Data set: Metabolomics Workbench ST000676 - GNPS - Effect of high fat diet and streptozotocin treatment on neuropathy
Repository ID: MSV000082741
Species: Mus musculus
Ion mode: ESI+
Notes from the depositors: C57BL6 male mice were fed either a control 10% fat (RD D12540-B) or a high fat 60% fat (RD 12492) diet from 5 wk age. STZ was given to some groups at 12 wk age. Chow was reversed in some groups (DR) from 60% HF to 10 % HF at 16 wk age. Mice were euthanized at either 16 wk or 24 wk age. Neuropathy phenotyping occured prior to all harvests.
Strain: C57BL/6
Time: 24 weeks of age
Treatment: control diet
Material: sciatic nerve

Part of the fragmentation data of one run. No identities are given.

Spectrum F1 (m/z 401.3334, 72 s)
- 59.062 (3),
- 85.030 (3),
- 86.031 (2),
- 88.113 (4),
- 133.064 (7),
- 133.078 (2),
- 134.066 (5),
- 159.116 (3),
- 160.124 (2),
- 188.116 (2),
- 233.112 (2),
- 233.125 (2),
- 234.120 (8),
- 249.104 (5),
- 250.123 (3),
- 271.150 (2),
- 272.149 (3),
- 272.165 (4),
- 296.949 (3),
- 300.168 (3),
- 301.163 (3),
- 319.171 (2),
- 341.106 (3),
- 341.191 (3),
- 383.334 (2),
- 384.281 (6),
- 384.307 (3),
- 401.332 (100)

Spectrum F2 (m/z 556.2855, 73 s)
- 142.027 (3),
- 155.107 (3),
- 157.048 (4),
- 171.065 (2),
- 182.994 (2),
- 185.079 (5),
- 199.095 (3),
- 228.134 (3),
- 257.138 (41),
- 266.152 (7),
- 268.127 (4),
- 273.136 (11),
- 278.111 (3),
- 285.064 (4),
- 354.139 (4),
- 371.228 (10),
- 380.147 (30),
- 397.147 (7),
- 398.161 (13),
- 398.185 (4),
- 414.142 (5),
- 415.270 (13),
- 496.186 (4),
- 496.287 (5),
- 496.308 (3),
- 522.283 (21),
- 539.428 (4),
- 556.290 (100)

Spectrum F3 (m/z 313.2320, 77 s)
- 59.063 (1),
- 65.038 (2),
- 81.072 (1),
- 83.091 (1),
- 91.054 (52),
- 91.119 (1),
- 95.091 (1),
- 121.033 (3),
- 122.064 (1),
- 141.099 (1),
- 149.023 (66),
- 164.951 (5),
- 170.116 (3),
- 179.139 (1),
- 184.104 (2),
- 205.086 (24),
- 210.952 (1),
- 212.093 (1),
- 239.069 (3),
- 239.075 (1),
- 253.150 (2),
- 295.199 (1),
- 295.233 (1),
- 295.249 (1),
- 295.269 (1),
- 296.210 (1),
- 296.229 (4),
- 313.235 (100)

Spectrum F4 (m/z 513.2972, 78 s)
- 59.062 (7),
- 71.059 (2),
- 99.087 (1),
- 146.978 (1),
- 177.119 (1),
- 221.143 (1),
- 327.199 (2),
- 327.210 (1),
- 328.198 (1),
- 453.157 (10),
- 453.188 (1),
- 454.235 (15),
- 511.675 (2),
- 513.297 (100)

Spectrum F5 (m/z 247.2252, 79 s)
- 57.073 (31),
- 85.101 (6),
- 104.988 (13),
- 107.076 (50),
- 121.001 (3),
- 145.099 (8),
- 186.992 (22),
- 188.096 (13),
- 212.140 (5),
- 216.091 (5),
- 230.104 (5),
- 230.152 (43),
- 247.227 (100)

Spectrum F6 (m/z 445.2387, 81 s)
- 59.063 (23),
- 101.066 (2),
- 119.084 (1),
- 301.134 (3),
- 315.186 (1),
- 332.132 (1),
- 341.003 (1),
- 363.182 (1),
- 363.222 (1),
- 369.204 (2),
- 385.020 (3),
- 385.200 (6),
- 387.313 (3),
- 400.264 (3),
- 400.895 (1),
- 409.163 (2),
- 428.251 (7),
- 428.307 (2),
- 445.240 (100)

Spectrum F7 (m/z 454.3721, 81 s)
- 59.066 (1),
- 89.062 (6),
- 104.105 (1),
- 133.083 (5),
- 177.112 (6),
- 221.154 (1),
- 239.149 (2),
- 283.174 (41),
- 311.252 (1),
- 339.289 (2),
- 393.244 (2),
- 394.275 (1),
- 395.284 (3),
- 413.266 (4),
- 419.253 (3),
- 419.294 (1),
- 419.346 (1),
- 436.294 (3),
- 437.272 (1),
- 437.347 (29),
- 452.703 (1),
- 452.759 (1),
- 454.372 (100)

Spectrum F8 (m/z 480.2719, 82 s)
- 69.072 (1),
- 88.112 (2),
- 104.108 (1),
- 121.103 (1),
- 135.118 (2),
- 149.142 (1),
- 202.240 (2),
- 219.209 (1),
- 237.215 (1),
- 337.271 (3),
- 338.179 (2),
- 338.276 (1),
- 339.252 (100),
- 420.173 (2),
- 436.277 (3),
- 439.166 (1),
- 462.286 (5),
- 462.315 (1),
- 463.289 (2),
- 463.323 (1),
- 480.275 (48)

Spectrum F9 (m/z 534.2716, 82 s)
- 59.061 (1),
- 88.113 (15),
- 102.129 (4),
- 105.035 (1),
- 105.067 (5),
- 105.077 (2),
- 111.046 (1),
- 119.051 (4),
- 119.082 (1),
- 133.090 (1),
- 249.112 (6),
- 337.172 (2),
- 369.160 (5),
- 413.173 (4),
- 452.397 (1),
- 489.224 (30),
- 489.257 (1),
- 489.276 (1),
- 493.103 (10),
- 499.284 (3),
- 534.276 (100)

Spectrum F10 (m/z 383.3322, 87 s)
- 81.072 (3),
- 95.087 (1),
- 104.993 (1),
- 107.089 (1),
- 119.084 (6),
- 135.082 (1),
- 135.116 (1),
- 171.118 (1),
- 191.180 (1),
- 195.101 (1),
- 231.097 (2),
- 249.103 (1),
- 249.146 (3),
- 249.158 (1),
- 282.140 (5),
- 282.169 (1),
- 301.139 (52),
- 323.135 (1),
- 323.163 (1),
- 323.194 (1),
- 323.226 (1),
- 342.171 (1),
- 365.295 (1),
- 365.341 (1),
- 366.245 (1),
- 366.371 (2),
- 366.392 (1),
- 383.331 (100)

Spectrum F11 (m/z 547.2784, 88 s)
- 59.062 (7),
- 89.060 (1),
- 119.086 (5),
- 121.062 (1),
- 133.085 (3),
- 165.090 (2),
- 177.112 (1),
- 184.072 (4),
- 185.079 (1),
- 210.122 (1),
- 248.209 (2),
- 291.228 (3),
- 292.237 (3),
- 336.263 (2),
- 383.146 (3),
- 403.231 (3),
- 404.235 (5),
- 408.186 (1),
- 413.189 (1),
- 427.156 (2),
- 486.216 (1),
- 486.341 (1),
- 529.343 (2),
- 529.374 (3),
- 530.265 (1),
- 530.376 (37),
- 545.652 (2),
- 547.276 (100)

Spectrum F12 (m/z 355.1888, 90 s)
- 59.062 (9),
- 91.056 (3),
- 102.094 (4),
- 104.995 (11),
- 107.092 (8),
- 119.084 (21),
- 123.080 (4),
- 131.083 (4),
- 133.059 (4),
- 135.080 (4),
- 144.092 (4),
- 149.022 (15),
- 159.117 (22),
- 165.068 (5),
- 187.108 (3),
- 205.123 (6),
- 221.124 (7),
- 234.897 (14),
- 253.164 (5),
- 255.142 (4),
- 273.178 (82),
- 279.168 (6),
- 295.191 (4),
- 313.171 (4),
- 319.284 (3),
- 338.183 (6),
- 338.270 (9),
- 355.184 (100)

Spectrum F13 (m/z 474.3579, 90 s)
- 59.062 (22),
- 60.064 (2),
- 60.070 (1),
- 60.086 (1),
- 85.028 (2),
- 88.113 (1),
- 119.087 (4),
- 144.098 (1),
- 145.100 (1),
- 246.243 (1),
- 281.130 (1),
- 414.159 (1),
- 415.212 (5),
- 433.185 (2),
- 439.251 (1),
- 457.251 (1),
- 474.359 (100)

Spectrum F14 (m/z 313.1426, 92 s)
- 59.065 (3),
- 65.041 (2),
- 81.074 (3),
- 91.055 (75),
- 97.101 (1),
- 102.133 (2),
- 110.058 (1),
- 121.022 (2),
- 149.023 (100),
- 153.125 (2),
- 170.086 (4),
- 201.092 (2),
- 201.101 (3),
- 205.088 (34),
- 209.186 (2),
- 212.083 (1),
- 212.105 (2),
- 212.130 (2),
- 229.158 (2),
- 239.068 (4),
- 243.135 (6),
- 243.158 (2),
- 253.186 (3),
- 253.205 (6),
- 255.175 (1),
- 271.117 (2),
- 295.198 (6),
- 313.143 (63)

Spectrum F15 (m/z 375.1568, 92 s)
- 59.062 (2),
- 89.059 (1),
- 97.076 (1),
- 97.082 (1),
- 129.078 (1),
- 129.088 (1),
- 133.062 (2),
- 141.068 (4),
- 142.076 (22),
- 157.100 (38),
- 170.111 (1),
- 173.059 (44),
- 185.143 (2),
- 225.088 (24),
- 225.113 (2),
- 254.958 (2),
- 256.950 (1),
- 256.965 (1),
- 274.168 (4),
- 274.188 (1),
- 282.686 (4),
- 292.249 (3),
- 294.220 (2),
- 302.145 (1),
- 315.029 (2),
- 315.110 (1),
- 315.245 (2),
- 375.162 (100)

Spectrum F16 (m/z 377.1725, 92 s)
- 59.061 (1),
- 91.054 (1),
- 98.976 (1),
- 119.090 (1),
- 129.069 (1),
- 144.091 (2),
- 151.069 (1),
- 158.103 (2),
- 159.114 (10),
- 173.059 (2),
- 217.055 (1),
- 235.068 (2),
- 256.961 (21),
- 261.047 (2),
- 274.984 (2),
- 309.180 (2),
- 309.206 (2),
- 314.849 (1),
- 317.020 (2),
- 317.175 (8),
- 341.276 (1),
- 342.273 (3),
- 342.302 (1),
- 377.170 (100)

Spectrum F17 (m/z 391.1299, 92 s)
- 57.072 (2),
- 59.062 (1),
- 71.088 (3),
- 113.132 (3),
- 149.022 (100),
- 167.033 (17),
- 261.147 (4),
- 271.150 (1),
- 279.158 (8),
- 350.171 (1),
- 356.247 (2),
- 356.289 (3),
- 373.291 (1),
- 374.313 (1),
- 391.131 (32)

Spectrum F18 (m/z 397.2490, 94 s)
- 59.063 (46),
- 85.029 (1),
- 96.084 (2),
- 100.117 (2),
- 107.085 (3),
- 119.031 (5),
- 119.083 (6),
- 121.069 (1),
- 133.063 (16),
- 135.080 (2),
- 135.094 (1),
- 149.028 (1),
- 173.093 (2),
- 174.138 (1),
- 202.120 (1),
- 207.101 (1),
- 256.956 (6),
- 263.114 (2),
- 263.128 (11),
- 271.148 (1),
- 271.162 (1),
- 276.949 (3),
- 304.697 (2),
- 337.194 (3),
- 379.322 (5),
- 397.250 (100)

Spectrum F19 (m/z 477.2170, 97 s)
- 59.064 (1),
- 82.992 (1),
- 117.009 (4),
- 135.022 (2),
- 147.018 (3),
- 159.023 (1),
- 165.029 (11),
- 183.041 (20),
- 215.079 (1),
- 229.000 (46),
- 361.098 (1),
- 379.105 (10),
- 417.151 (4),
- 432.210 (3),
- 434.232 (1),
- 434.260 (2),
- 435.166 (100),
- 477.213 (63)

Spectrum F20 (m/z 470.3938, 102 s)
- 89.061 (5),
- 90.068 (1),
- 91.068 (1),
- 133.085 (7),
- 134.090 (3),
- 135.092 (1),
- 177.109 (2),
- 178.115 (2),
- 221.149 (1),
- 239.151 (1),
- 240.146 (1),
- 241.148 (1),
- 283.174 (9),
- 284.177 (19),
- 285.179 (19),
- 362.223 (5),
- 370.738 (4),
- 403.325 (1),
- 411.241 (1),
- 417.357 (1),
- 435.328 (1),
- 452.365 (1),
- 453.225 (1),
- 453.371 (14),
- 459.291 (2),
- 461.848 (1),
- 468.853 (1),
- 470.391 (100)

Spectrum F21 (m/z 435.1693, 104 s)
- 57.071 (1),
- 82.990 (1),
- 83.049 (1),
- 117.010 (2),
- 129.011 (1),
- 135.020 (1),
- 147.019 (2),
- 159.019 (2),
- 165.032 (6),
- 183.041 (14),
- 229.001 (29),
- 315.135 (1),
- 361.085 (1),
- 374.862 (1),
- 375.196 (3),
- 379.107 (11),
- 417.154 (2),
- 418.217 (1),
- 418.243 (1),
- 435.166 (100)

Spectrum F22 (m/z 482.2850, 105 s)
- 310.296 (1),
- 339.288 (11),
- 340.292 (11),
- 341.278 (100),
- 464.295 (1),
- 465.387 (1)

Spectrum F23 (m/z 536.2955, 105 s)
- 59.062 (24),
- 60.065 (5),
- 104.108 (3),
- 117.008 (3),
- 165.029 (6),
- 183.039 (13),
- 229.001 (31),
- 281.048 (4),
- 379.108 (15),
- 435.170 (100),
- 436.185 (4),
- 439.203 (4),
- 476.230 (2),
- 476.269 (3),
- 477.212 (18),
- 478.217 (5),
- 491.231 (55),
- 500.251 (3),
- 503.087 (3)

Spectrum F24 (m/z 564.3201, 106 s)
- 59.067 (1),
- 74.098 (1),
- 88.112 (25),
- 133.065 (1),
- 147.043 (1),
- 177.103 (1),
- 228.997 (1),
- 279.117 (3),
- 366.201 (1),
- 413.189 (6),
- 435.170 (6),
- 443.220 (1),
- 477.207 (5),
- 491.250 (1),
- 504.258 (1),
- 504.270 (3),
- 504.295 (1),
- 506.241 (2),
- 547.263 (11),
- 547.342 (2),
- 564.321 (100)

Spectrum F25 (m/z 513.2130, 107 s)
- 133.085 (2),
- 250.983 (10),
- 327.198 (2),
- 328.210 (2),
- 393.184 (2),
- 455.701 (2),
- 457.150 (100),
- 495.374 (2),
- 496.398 (2),
- 513.212 (60)

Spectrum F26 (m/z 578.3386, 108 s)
- 88.111 (12),
- 102.129 (3),
- 119.085 (3),
- 136.930 (1),
- 192.962 (1),
- 237.158 (1),
- 254.002 (1),
- 282.276 (1),
- 300.279 (1),
- 309.125 (2),
- 321.213 (3),
- 379.094 (2),
- 435.166 (5),
- 457.201 (95),
- 458.210 (1),
- 459.250 (1),
- 475.214 (2),
- 491.224 (1),
- 517.152 (1),
- 517.173 (1),
- 517.231 (2),
- 518.251 (100),
- 533.287 (7),
- 578.341 (91)

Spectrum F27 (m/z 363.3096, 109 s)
- 89.059 (18),
- 109.105 (2),
- 133.084 (16),
- 149.027 (4),
- 150.987 (3),
- 151.098 (3),
- 154.935 (1),
- 177.111 (6),
- 195.124 (91),
- 242.948 (3),
- 251.040 (10),
- 251.055 (4),
- 260.964 (3),
- 281.181 (21),
- 303.213 (5),
- 310.240 (8),
- 328.252 (3),
- 345.301 (7),
- 346.183 (3),
- 346.254 (7),
- 363.304 (100)

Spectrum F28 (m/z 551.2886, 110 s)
- 59.063 (29),
- 74.094 (2),
- 119.085 (12),
- 119.100 (2),
- 184.072 (100),
- 185.076 (27),
- 229.005 (3),
- 235.147 (7),
- 238.164 (6),
- 414.197 (3),
- 435.148 (6),
- 435.180 (16),
- 436.172 (17),
- 437.159 (5),
- 465.200 (4),
- 492.254 (10),
- 533.392 (11),
- 534.289 (44)

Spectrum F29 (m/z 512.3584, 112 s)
- 89.061 (1),
- 133.085 (2),
- 177.112 (1),
- 184.073 (22),
- 185.076 (11),
- 186.078 (7),
- 327.202 (7),
- 369.289 (2),
- 370.300 (1),
- 371.294 (2),
- 494.345 (3),
- 494.372 (1),
- 495.385 (2),
- 495.407 (1),
- 512.359 (100)

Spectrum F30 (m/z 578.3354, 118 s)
- 88.113 (20),
- 119.086 (1),
- 192.957 (1),
- 229.004 (1),
- 237.162 (1),
- 282.277 (8),
- 300.288 (9),
- 321.207 (1),
- 415.193 (1),
- 435.163 (7),
- 437.322 (1),
- 449.134 (1),
- 457.201 (28),
- 491.228 (2),
- 517.141 (1),
- 517.165 (1),
- 518.253 (32),
- 533.281 (2),
- 561.271 (1),
- 578.338 (100)

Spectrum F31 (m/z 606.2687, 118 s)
- 59.062 (1),
- 161.960 (2),
- 161.971 (1),
- 184.067 (1),
- 282.281 (2),
- 321.215 (6),
- 401.170 (1),
- 444.220 (6),
- 457.201 (24),
- 457.242 (2),
- 458.187 (1),
- 463.219 (2),
- 489.221 (1),
- 500.235 (1),
- 500.258 (2),
- 503.208 (14),
- 518.252 (33),
- 524.254 (3),
- 532.325 (2),
- 532.335 (4),
- 546.250 (100),
- 548.289 (2),
- 548.320 (5),
- 548.371 (5),
- 606.274 (30)

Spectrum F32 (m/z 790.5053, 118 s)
- 177.109 (1),
- 211.206 (1),
- 228.996 (2),
- 229.010 (2),
- 282.278 (34),
- 300.290 (32),
- 379.112 (2),
- 435.169 (27),
- 491.233 (6),
- 510.359 (2),
- 532.329 (4),
- 548.332 (2),
- 591.355 (5),
- 605.549 (100),
- 728.212 (2),
- 730.257 (1),
- 732.555 (1),
- 734.462 (1)

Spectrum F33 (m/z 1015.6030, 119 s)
- 366.128 (1),
- 367.283 (24),
- 457.137 (1),
- 457.154 (1),
- 508.303 (30),
- 510.359 (2),
- 513.219 (1),
- 525.240 (2),
- 532.341 (2),
- 1012.385 (1),
- 1015.594 (100)

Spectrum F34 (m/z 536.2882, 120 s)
- 117.009 (1),
- 135.023 (1),
- 147.022 (2),
- 161.965 (1),
- 165.031 (3),
- 183.040 (7),
- 184.069 (2),
- 229.002 (23),
- 281.048 (2),
- 357.298 (1),
- 379.105 (4),
- 415.193 (15),
- 417.157 (2),
- 433.207 (3),
- 435.167 (100),
- 476.247 (28),
- 477.276 (2),
- 491.230 (27),
- 519.272 (1),
- 536.286 (40)

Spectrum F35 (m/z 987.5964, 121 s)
- 104.108 (3),
- 339.278 (2),
- 339.304 (2),
- 367.286 (9),
- 462.289 (2),
- 480.317 (20),
- 480.362 (1),
- 508.295 (11),
- 508.320 (2),
- 510.364 (2),
- 511.371 (1),
- 532.329 (8),
- 532.356 (2),
- 532.383 (1),
- 533.352 (3),
- 548.307 (2),
- 548.317 (1),
- 549.301 (2),
- 549.351 (1),
- 550.297 (2),
- 550.325 (1),
- 550.367 (1),
- 926.551 (3),
- 927.406 (2),
- 927.531 (2),
- 987.604 (100)

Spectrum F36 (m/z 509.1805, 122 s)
- 223.053 (3),
- 309.294 (3),
- 367.128 (1),
- 367.285 (18),
- 368.288 (100),
- 397.061 (2),
- 453.128 (7),
- 492.227 (3)

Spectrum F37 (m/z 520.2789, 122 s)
- 83.051 (1),
- 171.117 (3),
- 175.016 (2),
- 227.051 (2),
- 257.052 (2),
- 283.109 (2),
- 313.118 (17),
- 369.187 (4),
- 391.148 (2),
- 447.195 (35),
- 477.245 (1),
- 501.658 (1),
- 503.254 (100)

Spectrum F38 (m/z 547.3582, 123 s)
- 59.063 (14),
- 545.564 (1),
- 545.605 (1),
- 545.634 (1),
- 547.361 (100)

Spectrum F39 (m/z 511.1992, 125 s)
- 86.097 (4),
- 104.107 (24),
- 105.110 (7),
- 125.000 (6),
- 166.062 (2),
- 184.073 (100),
- 185.076 (30),
- 258.109 (3),
- 327.290 (2),
- 328.291 (7),
- 434.275 (3),
- 455.134 (8),
- 492.345 (6),
- 493.347 (62),
- 511.198 (31)

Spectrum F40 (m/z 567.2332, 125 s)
- 59.063 (13),
- 133.067 (1),
- 466.188 (3),
- 507.244 (1),
- 508.366 (2),
- 509.373 (1),
- 525.225 (1),
- 526.241 (9),
- 567.239 (100)

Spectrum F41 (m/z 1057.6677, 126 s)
- 489.247 (1),
- 531.267 (1),
- 532.255 (1),
- 532.280 (1),
- 548.308 (17),
- 553.248 (1),
- 554.253 (1),
- 569.231 (11),
- 1057.654 (100)

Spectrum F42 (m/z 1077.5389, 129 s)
- 547.269 (11),
- 589.324 (100),
- 1077.536 (17)

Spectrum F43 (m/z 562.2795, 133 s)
- 74.098 (1),
- 119.086 (3),
- 133.063 (1),
- 161.964 (3),
- 162.953 (1),
- 321.029 (3),
- 377.088 (5),
- 379.248 (1),
- 433.140 (1),
- 433.162 (4),
- 441.204 (78),
- 451.171 (1),
- 452.176 (3),
- 459.210 (2),
- 459.228 (3),
- 489.202 (3),
- 501.156 (1),
- 501.181 (1),
- 502.257 (100),
- 503.250 (13),
- 524.243 (3),
- 531.275 (9)

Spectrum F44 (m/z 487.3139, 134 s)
- 145.995 (1),
- 151.049 (3),
- 176.991 (6),
- 177.993 (1),
- 195.002 (1),
- 217.098 (10),
- 235.107 (24),
- 281.069 (17),
- 364.295 (2),
- 425.245 (2),
- 426.241 (11),
- 431.172 (1),
- 443.253 (13),
- 444.255 (100),
- 469.288 (1)

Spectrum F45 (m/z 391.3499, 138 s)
- 57.072 (2),
- 59.062 (12),
- 71.087 (3),
- 113.131 (2),
- 121.030 (1),
- 149.023 (100),
- 167.031 (14),
- 261.147 (4),
- 279.159 (8),
- 331.156 (1),
- 350.059 (1),
- 391.351 (36)

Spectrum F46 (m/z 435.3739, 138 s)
- 59.062 (22),
- 80.950 (1),
- 101.100 (1),
- 102.129 (3),
- 103.087 (1),
- 117.010 (8),
- 129.013 (1),
- 135.016 (1),
- 147.021 (10),
- 151.110 (3),
- 165.033 (12),
- 165.047 (2),
- 183.040 (20),
- 229.001 (40),
- 295.205 (1),
- 302.222 (2),
- 353.228 (8),
- 375.234 (1),
- 377.117 (1),
- 377.133 (2),
- 377.201 (25),
- 379.097 (10),
- 379.113 (2),
- 417.176 (6),
- 417.298 (3),
- 418.209 (2),
- 433.796 (2),
- 435.379 (100)

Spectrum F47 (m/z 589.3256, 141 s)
- 59.063 (11),
- 311.255 (11),
- 531.273 (1),
- 587.448 (1),
- 587.553 (1),
- 589.326 (100)

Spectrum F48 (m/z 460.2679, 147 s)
- 88.112 (2),
- 117.067 (1),
- 119.086 (28),
- 135.079 (9),
- 281.136 (9),
- 295.118 (1),
- 302.135 (3),
- 302.149 (1),
- 384.142 (3),
- 397.209 (1),
- 411.294 (2),
- 415.206 (49),
- 417.239 (3),
- 417.259 (1),
- 425.282 (1),
- 425.305 (4),
- 425.357 (3),
- 442.326 (3),
- 443.305 (1),
- 443.344 (1),
- 460.265 (100)

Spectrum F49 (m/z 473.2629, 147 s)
- 59.063 (12),
- 456.257 (1),
- 473.264 (100)

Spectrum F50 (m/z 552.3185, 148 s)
- 59.064 (1),
- 88.112 (17),
- 184.073 (4),
- 235.145 (3),
- 235.163 (1),
- 237.163 (1),
- 269.967 (1),
- 279.151 (1),
- 331.142 (3),
- 331.170 (1),
- 455.130 (1),
- 476.204 (1),
- 476.226 (1),
- 476.250 (1),
- 479.182 (2),
- 492.297 (1),
- 494.235 (2),
- 494.251 (1),
- 494.271 (1),
- 494.353 (1),
- 496.322 (1),
- 511.176 (1),
- 511.202 (2),
- 535.306 (3),
- 550.557 (1),
- 552.323 (100)

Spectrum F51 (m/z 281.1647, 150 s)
- 94.039 (2),
- 95.043 (1),
- 121.030 (5),
- 122.031 (4),
- 123.034 (4),
- 149.023 (57),
- 150.027 (81),
- 151.028 (100),
- 198.130 (1),
- 205.081 (3),
- 206.090 (7),
- 207.091 (17),
- 281.163 (28)
